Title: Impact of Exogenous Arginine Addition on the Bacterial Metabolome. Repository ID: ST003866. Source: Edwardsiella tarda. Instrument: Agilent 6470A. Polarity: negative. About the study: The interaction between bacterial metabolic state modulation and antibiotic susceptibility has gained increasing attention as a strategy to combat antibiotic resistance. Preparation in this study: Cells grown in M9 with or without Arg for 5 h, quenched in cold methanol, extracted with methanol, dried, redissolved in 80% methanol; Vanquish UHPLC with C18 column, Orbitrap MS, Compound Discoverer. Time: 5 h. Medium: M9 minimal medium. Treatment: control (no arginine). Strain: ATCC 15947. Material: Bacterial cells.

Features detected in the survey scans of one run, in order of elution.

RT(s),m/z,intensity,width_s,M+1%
669,238.9311,2.7e6,51,-
669,402.8933,2.4e6,40,-
669,519.2958,2.2e6,38,-
669,341.2690,1.9e6,5,21
669,538.8678,9.7e5,38,-
669,606.8557,7.7e5,32,-
669,342.8719,6.8e5,43,-
669,512.8778,5.6e5,42,-
670,334.9060,2.3e6,42,-
670,562.8980,8.9e5,43,-
670,556.3040,5.9e5,13,-
670,478.8469,5.2e5,27,-
671,431.2386,1.3e6,4,20
671,499.2257,8.7e5,4,-
672,363.2513,2.9e6,4,22
672,266.9187,1.7e6,48,-
672,112.9631,1.1e6,23,-
672,567.2134,8.7e5,4,28
672,112.9799,7.5e5,7,-
672,1039.6019,6.9e5,37,-
672,115.9147,6.6e5,8,-
672,130.9374,5.7e5,9,-
673,637.5891,8.2e5,16,45
673,112.9800,7.5e5,14,-
674,240.9280,8.6e5,49,-
675,199.9306,5.7e5,55,-
676,759.1772,1.1e6,6,25
676,316.9579,6.2e5,40,-
677,657.5055,8.1e5,4,-
677,827.1649,7.1e5,6,-
677,341.2220,5.8e5,5,-
677,724.5385,5.0e5,16,-
677,555.2135,4.6e6,5,20
677,329.2692,2.4e6,4,23
677,623.2014,2.2e6,5,29
677,383.1891,1.7e6,5,29
677,691.1892,1.5e6,5,31
677,397.2440,1.1e6,5,34
677,589.5174,9.2e5,4,41
677,505.1846,5.8e5,4,-
677,725.4939,5.5e5,4,-
677,685.1721,5.5e5,5,-
677,437.1972,5.1e5,4,-
678,591.2915,3.8e6,11,30
678,413.2216,2.4e6,5,25
678,481.2089,1.3e6,6,30
678,412.1917,1.2e6,6,28
678,549.1967,1.2e6,5,20
678,659.2794,1.1e6,11,32
678,617.1842,9.3e5,6,29
678,465.2313,8.5e5,5,26
678,601.2070,6.0e5,5,-
678,723.5357,9.0e5,14,-
680,727.2671,5.8e5,10,39
680,1026.5899,1.3e6,44,-
680,634.4455,1.1e6,6,39
680,498.9152,8.4e5,16,-
680,786.8441,8.4e5,8,-
681,688.4928,2.0e6,7,45
681,430.9276,1.3e6,16,23
681,566.9027,6.7e5,17,-
681,362.9405,4.0e6,19,18
681,294.9529,3.3e6,24,16
681,130.9162,8.9e5,34,-
681,622.3152,6.5e5,10,32
682,226.9653,4.2e6,34,-
682,718.8562,1.6e6,9,-
682,112.9892,1.3e6,8,-
682,130.9489,1.1e6,11,-
682,854.8325,5.4e5,7,-
683,431.3369,5.8e5,4,-
683,130.9375,6.6e5,13,-
684,650.8683,2.5e6,11,-
684,228.9629,6.9e5,32,-
684,572.8513,6.6e5,24,-
684,488.8940,6.3e5,10,-
684,364.9368,5.6e5,14,-
684,582.8805,5.0e6,10,10
684,560.8857,9.1e5,13,-
684,352.9197,8.5e5,25,-
684,420.9066,7.1e5,16,-
684,848.8146,6.2e5,8,-
684,532.8501,5.8e5,15,-
685,504.8646,8.9e5,20,-
685,628.8735,5.9e5,11,-
685,130.9375,5.6e5,8,-
686,296.9501,5.1e5,18,-
686,644.8513,3.5e6,17,-
686,712.8393,1.9e6,15,-
686,780.8270,9.8e5,10,-
686,396.8905,7.4e5,61,-
687,227.9658,5.9e5,27,-
687,618.8518,5.7e5,13,-
687,382.9108,5.0e5,22,-
687,464.8632,1.2e6,23,16
688,550.8644,6.4e5,24,-
689,130.9488,7.7e5,15,-
690,115.9217,5.0e6,2,-
690,298.9425,1.6e6,93,-
690,284.9315,7.5e5,30,-
690,116.9514,5.2e5,36,-
690,403.5550,2.4e6,27,-
690,424.9109,1.9e6,30,-
690,492.8983,1.2e6,23,28
691,774.8101,1.5e6,18,-
691,414.8895,1.5e6,31,-
691,639.8377,6.6e5,23,-
691,842.7978,6.2e5,17,-
691,113.0075,6.0e5,7,-
691,634.8224,5.5e5,25,-
692,130.9372,4.9e5,4,-
693,431.3372,3.3e6,5,24
693,130.9718,8.0e5,7,-
694,482.8767,9.0e5,33,-
694,115.9145,6.1e5,10,-
694,115.9230,4.2e6,2,-
694,706.8223,2.7e6,19,15
694,115.9250,1.2e6,2,-
694,444.8809,8.4e5,26,-
694,511.3033,6.0e5,10,-
694,312.9350,5.2e5,36,-
695,554.8689,1.1e6,26,26
695,526.8321,8.2e5,24,-
695,544.8468,7.4e5,28,-
695,622.8564,6.9e5,22,31
695,414.5463,5.2e5,19,-
695,638.8343,5.0e6,23,-
695,161.9471,3.3e6,27,-
695,373.9042,1.6e6,30,-
695,404.0566,7.0e5,26,42
695,314.9234,6.4e5,33,-
695,574.8389,6.0e5,16,-
695,506.8501,5.5e5,22,-
696,174.9971,1.8e6,15,-
696,291.9060,7.4e5,18,-
697,441.8916,1.6e6,30,-
697,768.7929,1.4e6,20,-
697,346.9022,1.1e6,31,-
697,612.8346,7.3e5,28,-
697,660.4615,6.7e5,6,-
697,438.8629,5.8e5,23,-
698,174.9518,4.2e6,17,-
698,356.9234,2.1e6,31,-
698,632.8172,2.0e6,25,18
698,174.9481,1.6e6,12,-
698,506.2864,1.5e6,29,-
698,1013.5829,5.0e5,26,-
698,700.8050,2.1e6,23,-
698,290.9336,1.2e6,31,-
699,486.8814,1.2e6,28,-
699,565.2092,1.1e6,33,-
699,836.7805,9.0e5,19,-
699,485.2649,8.8e5,16,-
699,592.3637,8.2e5,27,57
700,289.9374,1.1e6,31,-
701,174.9136,1.8e6,8,-
701,259.8718,7.9e5,19,-
701,435.2655,5.7e5,7,-
701,485.7665,5.1e5,14,76
701,492.7744,2.4e6,19,-
701,278.9144,1.9e6,29,-
701,408.8728,6.0e5,28,-
702,476.8596,9.3e5,28,-
702,506.7890,6.0e5,28,-
702,631.4347,5.6e5,22,-
703,1011.5711,1.6e6,21,56
703,986.5586,8.5e5,19,-
703,472.2569,1.8e6,14,18
706,472.7585,8.7e5,14,-
706,673.4814,6.8e5,14,-
706,985.5553,1.8e6,18,-
706,945.5237,5.3e5,17,55
707,130.9717,5.1e5,13,-
708,174.9436,6.2e5,27,-
708,174.9373,6.0e5,7,-
709,659.2795,5.4e5,6,-
709,591.2917,2.9e6,8,32
709,653.2624,1.6e6,8,34
709,721.2505,5.9e5,10,-
710,586.8190,2.0e6,16,12
710,524.8486,1.6e6,20,-
710,499.2806,9.3e5,16,64
710,592.8369,8.1e5,23,-
710,207.9667,5.7e5,16,-
710,722.7954,4.9e5,23,-
710,388.8736,4.1e6,17,-
710,456.8612,2.9e6,19,11
710,394.8905,2.7e6,19,-
710,518.8311,1.7e6,17,-
710,654.8073,9.7e5,22,-
710,321.8890,6.9e5,13,-
710,462.8791,6.1e5,34,-
710,648.7899,6.0e5,14,-
710,716.7781,4.8e5,18,-
711,174.9115,1.6e6,14,-
712,458.8630,5.1e5,32,-
713,174.9483,1.5e6,11,-
714,174.9518,2.8e6,2,-
715,661.2289,6.4e5,7,-
716,593.2408,1.6e6,7,-
